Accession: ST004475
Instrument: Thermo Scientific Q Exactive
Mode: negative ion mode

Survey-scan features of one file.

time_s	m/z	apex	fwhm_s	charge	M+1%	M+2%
203	241.156	3.3e4	63	-	-	-
203	72.009	3.3e4	97	-	-	-
203	340.924	2.7e4	27	-	-	-
203	114.936	1.2e5	5	-	-	-
203	246.005	5.9e4	16	-	-	-
203	105.046	4.3e4	72	-	-	-
203	83.050	3.2e4	4	-	-	-
203	242.961	2.8e4	34	-	-	-
204	284.267	1.6e5	108	-	-	-
204	402.359	4.3e4	47	-	-	-
204	170.082	3.4e4	134	-	-	-
205	199.170	2.6e5	94	-	-	-
205	297.153	2.3e5	61	-	-	-
205	78.919	3.5e4	103	-	-	-
205	166.984	2.7e4	51	-	-	-
206	241.217	5.3e4	74	-	-	-
206	294.094	3.1e4	22	-	-	-
206	155.064	2.9e4	59	-	-	-
206	119.947	3.5e4	28	-	-	-
206	170.080	2.8e4	22	-	-	-
207	326.188	7.1e4	49	-	-	-
207	339.200	6.2e4	53	-	-	-
207	182.009	3.0e4	43	-	-	-
207	226.996	3.0e4	31	-	-	-
207	379.197	2.8e4	51	-	-	-
207	112.052	2.8e4	39	-	-	-
208	114.936	1.3e5	4	-	-	-
209	156.998	9.9e4	58	-	-	-
209	213.186	5.0e4	59	-	-	-
209	176.984	3.8e4	33	-	-	-
209	121.073	3.4e4	13	-	-	-
209	519.347	3.1e4	68	-	-	-
209	130.072	3.0e4	6	-	-	-
209	256.236	2.4e5	150	-	-	-
209	206.942	4.8e4	122	-	-	-
209	213.094	3.9e4	36	-	-	-
209	391.197	3.6e4	35	-	-	-
209	226.012	3.4e4	26	-	-	-
209	295.040	2.8e4	18	-	-	-
209	195.102	2.7e4	14	-	-	-
210	297.243	6.6e4	107	-	-	-
210	156.005	6.3e4	55	-	-	-
210	312.172	7.6e4	50	-	-	-
210	269.248	3.5e4	107	-	-	-
210	163.988	3.4e4	93	-	-	-
210	294.179	2.9e4	88	-	-	-
210	287.150	2.7e4	68	-	-	-
211	253.086	9.0e4	38	-	-	-
211	140.035	5.8e4	41	-	-	-
211	327.181	2.8e4	38	-	-	-
212	128.072	2.9e5	27	1	8	-
212	230.047	9.4e4	22	-	-	-
212	299.202	7.3e4	62	-	-	-
212	181.135	6.8e4	150	-	-	-
212	115.077	2.5e5	96	1	9	-
212	87.045	1.5e5	81	-	-	-
212	131.071	1.4e5	78	-	-	-
212	205.160	5.4e4	54	-	-	-
213	123.045	3.4e4	154	-	-	-
213	143.991	3.7e4	33	-	-	-
214	159.939	8.5e4	59	-	-	-
214	139.020	2.7e4	64	-	-	-
215	147.019	3.2e4	32	-	-	-
216	140.963	1.7e5	9	-	-	-
216	114.936	1.2e5	11	-	-	-
216	164.058	8.4e4	14	-	-	-
216	200.174	3.7e4	61	-	-	-
216	83.050	2.9e4	4	-	-	-
217	129.092	1.2e5	78	-	-	-
217	142.998	4.0e4	4	-	-	-
218	100.040	3.3e4	41	-	-	-
218	143.108	2.7e5	124	-	-	-
219	141.071	1.8e5	10	-	-	-
219	124.052	1.0e5	9	-	-	-
219	182.921	2.8e4	5	-	-	-
219	130.135	2.8e5	7	-	-	-
220	130.040	3.1e5	10	-	-	-
221	126.056	1.7e5	178	-	-	-
221	140.963	1.7e5	3	-	-	-
221	83.001	5.8e4	35	-	-	-
221	144.958	3.1e4	37	-	-	-
221	311.975	2.8e4	15	-	-	-
222	130.135	2.4e5	15	-	-	-
222	130.039	1.7e5	4	-	-	-
222	157.006	3.6e4	61	-	-	-
222	91.030	2.9e4	31	-	-	-
223	246.981	3.1e4	29	-	-	-
223	142.998	2.8e4	6	-	-	-
224	79.957	2.1e5	13	-	-	-
224	106.041	1.0e5	27	-	-	-
224	123.964	9.5e4	5	-	-	-
224	83.050	5.0e4	7	-	-	-
224	158.127	3.4e4	71	-	-	-
224	182.921	3.1e4	7	-	-	-
224	204.971	3.0e4	31	-	-	-
225	164.000	4.3e4	71	-	-	-
225	144.111	2.8e4	62	-	-	-
226	140.963	1.6e5	4	-	-	-
226	130.039	1.5e5	9	-	-	-
226	114.936	1.2e5	8	-	-	-
227	250.145	3.2e4	108	-	-	-
227	269.964	2.8e4	14	-	-	-
227	165.034	7.8e4	22	-	-	-
228	245.043	1.1e5	62	-	-	-
228	142.998	3.5e4	13	-	-	-
228	151.076	2.8e4	5	-	-	-
229	151.061	2.7e4	62	-	-	-
230	182.921	3.3e4	16	-	-	-
230	127.007	4.0e4	14	-	-	-
231	114.936	1.2e5	4	-	-	-
231	286.978	2.8e4	23	-	-	-
231	96.045	3.2e4	34	-	-	-
233	150.023	1.4e5	11	-	-	-
233	115.004	8.0e4	38	-	-	-
233	81.953	7.8e4	15	-	-	-
233	521.033	7.6e4	11	-	-	-
233	187.072	5.3e4	15	-	-	-
233	255.197	3.3e4	67	-	-	-
233	187.003	3.3e4	16	-	-	-
233	396.018	3.0e4	11	-	-	-
233	184.025	2.9e4	35	-	-	-
233	668.029	2.7e4	4	-	-	-
233	125.007	3.1e5	17	-	-	-
233	125.004	1.6e5	14	-	-	-
233	273.000	7.9e4	25	-	-	-
233	543.015	6.0e4	12	-	-	-
233	419.957	4.7e4	9	-	-	-
233	499.051	4.7e4	8	-	-	-
233	564.997	4.6e4	13	-	-	-
233	80.965	3.1e4	17	-	-	-
234	418.001	1.0e5	19	-	-	-
234	163.040	8.2e4	44	-	-	-
234	341.979	3.4e4	9	-	-	-
234	180.144	3.0e4	28	-	-	-
234	120.018	2.7e4	7	-	-	-
234	353.007	4.1e4	31	-	-	-
234	111.947	2.9e4	19	-	-	-
235	114.936	1.3e5	7	-	-	-
235	103.004	1.3e5	59	-	-	-
235	106.981	1.1e5	17	-	-	-
235	83.001	5.5e4	5	-	-	-
235	83.050	3.5e4	10	-	-	-
235	120.988	3.1e4	11	-	-	-
236	164.035	2.4e5	42	-	-	-
237	176.093	1.5e5	21	-	-	-
237	310.996	5.5e4	25	-	-	-
237	327.063	4.2e4	31	-	-	-
237	137.987	3.8e4	19	-	-	-
237	211.134	5.6e4	102	-	-	-
238	119.050	6.3e4	35	-	-	-
238	120.980	4.1e4	21	-	-	-
238	180.088	3.3e4	13	-	-	-
239	141.071	2.0e5	2	-	-	-
239	123.963	3.0e5	8	-	-	-
239	167.010	2.9e5	37	-	-	-
239	208.025	3.6e4	41	-	-	-
240	376.968	3.0e4	34	-	-	-
241	124.052	2.4e5	5	-	-	-
241	102.056	4.9e4	100	-	-	-
242	183.005	2.6e5	41	-	-	-
242	211.000	1.2e5	37	-	-	-
242	120.035	6.2e4	128	-	-	-
243	140.963	2.2e5	18	-	-	-
244	124.052	2.9e5	15	-	-	-
245	262.070	7.0e4	40	-	-	-
245	114.936	1.4e5	7	-	-	-
247	130.135	4.0e4	12	-	-	-
248	83.050	4.1e4	18	-	-	-
250	114.936	1.5e5	7	-	-	-
251	141.071	2.3e5	12	-	-	-
253	168.013	4.8e4	33	-	-	-
253	140.963	2.4e5	2	-	-	-
253	116.031	7.7e4	4	-	-	-
253	161.936	3.5e4	57	-	-	-
253	83.050	2.9e4	16	-	-	-
254	96.960	3.3e4	5	-	-	-
254	160.935	2.7e5	58	-	-	-
254	141.070	2.5e5	11	-	-	-
255	120.979	3.6e4	4	-	-	-
256	114.936	1.5e5	15	-	-	-
257	120.979	4.1e4	5	-	-	-
257	246.003	3.3e4	67	-	-	-
257	224.031	3.1e4	11	-	-	-
258	269.964	2.8e4	24	-	-	-
259	148.906	1.3e5	17	-	-	-
259	253.031	9.1e4	30	-	-	-
259	222.016	2.0e5	36	-	-	-
259	156.060	3.1e4	66	-	-	-
259	424.182	2.8e4	4	-	-	-
260	165.038	1.9e5	64	-	-	-
260	210.016	6.4e4	24	-	-	-
260	226.012	3.8e4	21	-	-	-
260	161.884	3.2e4	11	-	-	-
260	222.096	4.1e4	15	-	-	-
261	120.987	4.3e4	40	-	-	-
262	176.083	2.8e4	51	-	-	-
262	148.040	6.3e4	41	-	-	-
263	120.979	6.8e4	6	-	-	-
263	100.004	4.9e4	99	-	-	-
263	83.050	3.3e4	4	-	-	-
